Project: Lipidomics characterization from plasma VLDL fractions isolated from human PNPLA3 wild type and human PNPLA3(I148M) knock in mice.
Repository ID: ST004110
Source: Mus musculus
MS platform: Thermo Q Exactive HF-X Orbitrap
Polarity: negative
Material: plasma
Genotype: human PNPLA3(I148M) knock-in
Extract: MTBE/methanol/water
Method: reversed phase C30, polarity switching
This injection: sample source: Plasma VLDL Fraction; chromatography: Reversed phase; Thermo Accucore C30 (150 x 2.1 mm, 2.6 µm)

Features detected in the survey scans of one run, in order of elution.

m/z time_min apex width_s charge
881.620 13.18 7.5e4 6 -
329.158 13.18 7.0e4 14 -
584.842 13.20 1.1e5 10 -
995.552 13.20 7.5e4 9 -
836.582 13.21 2.1e5 9 -
480.961 13.21 1.2e5 15 -
658.820 13.21 9.0e4 33 -
795.594 13.21 7.9e4 8 -
356.145 13.21 6.6e4 10 -
632.884 13.21 6.3e4 16 -
456.961 13.21 6.2e4 8 -
814.601 13.23 1.7e5 16 -
794.634 13.23 8.6e4 19 -
249.214 13.23 7.2e4 5 -
331.113 13.23 6.7e4 12 -
582.910 13.24 1.2e5 33 -
790.563 13.24 1.0e5 10 -
862.599 13.24 9.0e4 11 -
385.135 13.24 7.1e4 20 -
634.881 13.24 6.5e4 7 -
224.959 13.26 1.4e5 16 -
413.091 13.26 9.3e4 29 -
280.090 13.26 8.7e4 33 -
345.983 13.26 6.6e4 12 -
327.093 13.26 6.5e4 13 -
840.946 13.26 6.3e4 26 -
854.592 13.27 2.2e5 16 -
249.964 13.27 1.4e5 11 -
278.111 13.27 7.2e4 10 -
554.940 13.27 7.2e4 17 -
622.862 13.29 2.3e5 78 -
896.565 13.29 1.1e5 9 -
386.130 13.29 9.3e4 25 -
616.870 13.30 1.0e5 30 -
399.151 13.30 8.0e4 19 -
811.571 13.31 8.4e4 11 -
248.949 13.33 2.6e5 49 -
772.530 13.33 9.8e4 8 -
224.963 13.33 7.9e4 9 -
202.918 13.33 7.0e4 27 -
231.048 13.33 6.9e4 13 -
398.887 13.33 6.2e4 16 -
562.875 13.34 2.2e5 9 -
861.552 13.34 2.1e5 7 1
249.023 13.34 1.5e5 80 -
352.854 13.34 1.3e5 7 -
236.929 13.34 1.3e5 4 -
210.884 13.34 1.1e5 6 -
855.598 13.34 9.1e4 16 -
212.882 13.34 6.9e4 9 -
312.911 13.36 2.5e5 10 -
350.868 13.36 2.4e5 10 -
235.919 13.36 7.0e4 5 -
498.785 13.38 1.2e5 7 -
225.897 13.38 9.1e4 8 -
810.567 13.39 1.5e5 14 -
232.932 13.39 7.1e4 16 -
384.948 13.39 6.3e4 5 -
337.906 13.40 2.0e5 82 -
393.943 13.40 6.8e4 6 -
840.578 13.42 2.4e5 12 -
236.929 13.42 6.6e4 4 -
212.965 13.42 6.2e4 13 -
249.213 13.43 8.3e4 10 -
248.730 13.45 1.4e5 15 -
372.127 13.45 9.6e4 15 -
342.053 13.45 7.7e4 25 -
249.964 13.46 1.4e5 20 -
841.581 13.46 1.2e5 12 -
777.541 13.46 9.0e4 8 -
719.587 13.46 8.3e4 34 -
216.118 13.46 6.0e4 12 -
708.547 13.48 1.6e5 7 -
403.093 13.49 7.4e4 9 -
357.153 13.49 6.1e4 8 -
735.583 13.51 9.3e4 72 -
353.955 13.51 8.9e4 25 -
249.014 13.51 7.1e4 5 -
236.930 13.52 1.4e5 27 -
758.943 13.52 7.8e4 26 -
498.785 13.54 1.3e5 5 -
296.982 13.55 2.4e5 75 -
357.117 13.55 9.0e4 16 -
235.919 13.55 7.0e4 9 -
301.526 13.55 6.5e4 12 -
748.530 13.58 2.7e5 7 1
314.909 13.58 8.8e4 35 -
878.593 13.58 6.6e4 10 -
548.883 13.60 6.9e4 12 -
562.875 13.61 1.9e5 8 -
350.868 13.61 1.9e5 9 -
224.962 13.63 1.0e5 8 -
250.160 13.63 9.8e4 25 -
247.795 13.63 8.8e4 19 -
376.068 13.63 6.4e4 11 -
278.111 13.64 8.6e4 33 -
249.964 13.66 1.2e5 9 -
384.949 13.66 7.5e4 32 -
514.894 13.67 1.0e5 47 -
590.898 13.67 7.5e4 19 -
239.903 13.67 7.0e4 34 -
403.093 13.67 6.8e4 19 -
218.078 13.67 6.6e4 9 -
812.583 13.70 2.3e5 11 -
224.959 13.70 1.4e5 11 -
452.923 13.70 1.1e5 28 -
772.958 13.70 7.8e4 14 -
855.598 13.70 6.4e4 6 -
701.586 13.73 8.0e4 6 -
457.167 13.73 6.1e4 10 -
838.598 13.74 1.9e5 13 1
235.919 13.74 6.7e4 20 -
582.511 13.77 8.9e4 5 -
702.509 13.77 8.8e4 14 -
362.941 13.77 8.3e4 19 -
232.932 13.77 7.7e4 7 -
887.567 13.79 1.8e5 7 1
325.184 13.79 9.0e4 48 -
311.169 13.79 8.2e4 50 -
341.108 13.80 6.5e4 18 -
757.648 13.83 2.1e5 16 1
294.954 13.83 9.2e4 55 -
840.947 13.83 8.9e4 8 -
458.895 13.83 7.8e4 4 -
264.934 13.83 6.0e4 7 -
428.101 13.85 7.0e4 5 -
231.110 13.85 6.5e4 6 -
756.946 13.86 1.1e5 73 -
237.076 13.86 9.2e4 49 -
346.997 13.86 8.0e4 47 -
301.115 13.86 6.7e4 12 -
371.902 13.86 6.1e4 12 -
248.937 13.88 1.9e5 23 -
904.610 13.88 7.0e4 4 -
248.730 13.89 1.1e5 11 -
719.587 13.90 8.7e4 10 -
946.581 13.92 2.2e5 11 1
249.964 13.92 1.4e5 13 -
342.053 13.92 8.3e4 22 -
398.887 13.92 6.4e4 5 -
304.914 13.93 1.1e5 40 -
825.636 13.93 7.6e4 15 -
826.562 13.93 6.0e4 8 -
427.157 13.95 9.0e4 60 -
1014.568 13.95 7.5e4 8 -
634.882 13.95 6.6e4 4 -
262.990 13.96 7.7e4 70 -
638.814 13.96 7.6e4 18 -
358.087 13.96 7.6e4 20 -
658.820 13.96 7.4e4 54 -
353.955 13.96 6.8e4 10 -
231.110 13.96 6.8e4 8 -
586.838 13.98 7.5e4 11 -
279.010 13.98 7.0e4 10 -
224.958 13.99 1.3e5 6 -
788.583 13.99 1.2e5 13 -
344.091 13.99 1.0e5 56 -
249.118 13.99 9.9e4 17 -
724.530 13.99 9.3e4 5 -
602.854 13.99 7.7e4 41 -
494.853 14.01 7.3e4 4 -
690.956 14.01 6.9e4 9 -
456.898 14.02 8.1e4 12 -
413.091 14.04 1.2e5 48 -
701.586 14.04 8.6e4 34 -
744.556 14.05 1.1e5 11 -
386.130 14.05 1.0e5 17 -
458.895 14.05 9.3e4 16 -
400.109 14.05 7.5e4 10 -
548.948 14.05 6.6e4 11 -
636.878 14.05 6.1e4 18 -
443.151 14.07 1.5e5 31 -
230.041 14.07 9.1e4 273 -
315.082 14.07 8.2e4 84 -
201.150 14.07 7.9e4 15 -
331.113 14.07 6.5e4 13 -
301.076 14.08 6.4e4 8 -
495.480 14.08 6.2e4 7 -
940.553 14.09 1.8e5 10 1
224.959 14.09 1.4e5 64 -
201.144 14.09 1.1e5 12 -
1008.542 14.09 9.4e4 11 -
794.549 14.09 9.1e4 12 -
219.098 14.09 7.0e4 34 -
621.868 14.09 6.8e4 7 -
427.972 14.09 6.3e4 10 -
414.125 14.11 1.6e5 17 -
527.467 14.11 9.0e4 8 -
456.961 14.11 7.3e4 8 -
485.162 14.11 6.3e4 28 -
934.537 14.14 8.4e4 10 -
231.049 14.14 8.0e4 11 -
262.990 14.15 7.7e4 17 -
230.098 14.15 7.0e4 14 -
278.111 14.15 6.8e4 15 -
350.868 14.17 2.0e5 4 -
827.630 14.17 1.1e5 6 1
314.909 14.17 7.7e4 11 -
247.794 14.17 7.1e4 19 -
372.127 14.18 8.8e4 99 -
